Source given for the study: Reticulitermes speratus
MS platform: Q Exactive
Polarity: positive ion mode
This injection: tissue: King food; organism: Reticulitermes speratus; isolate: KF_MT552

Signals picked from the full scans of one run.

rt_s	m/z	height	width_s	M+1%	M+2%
442	271.916	1.2e5	13	-	-
442	331.974	1.1e5	14	-	-
442	336.909	9.8e4	13	-	-
442	234.947	6.0e4	16	-	-
442	449.814	5.3e4	37	-	-
442	290.913	5.2e4	52	-	-
442	468.845	5.1e4	22	-	-
444	304.302	8.4e4	30	-	-
446	329.269	7.2e4	8	-	-
446	325.920	4.0e4	8	-	-
448	478.301	4.5e4	101	-	-
450	304.311	9.4e4	16	-	-
452	308.279	5.0e4	40	-	-
452	352.306	4.2e4	14	-	-
455	301.141	6.7e4	8	-	-
455	304.297	5.8e4	36	-	-
457	354.932	4.1e4	24	-	-
459	334.295	1.0e5	8	-	-
459	242.284	9.7e4	22	-	-
459	410.239	6.7e4	58	-	-
459	299.258	5.2e4	8	-	-
459	504.281	4.2e4	82	-	-
462	312.943	1.9e5	16	-	-
462	404.816	1.7e5	14	-	-
462	331.974	1.6e5	10	-	-
462	287.889	1.4e5	9	-	-
462	358.995	1.0e5	10	-	-
462	447.161	9.9e4	9	-	-
462	347.946	9.0e4	10	-	-
462	346.939	8.6e4	12	-	-
462	388.844	8.3e4	16	-	-
462	261.959	7.3e4	12	-	-
462	287.237	5.1e4	24	-	-
462	375.863	5.1e4	10	-	-
464	318.943	1.2e5	14	-	-
464	304.307	1.2e5	12	-	-
466	304.277	7.7e4	266	-	-
466	353.268	4.7e4	22	-	-
468	263.237	4.5e4	34	-	-
468	388.306	4.1e4	44	-	-
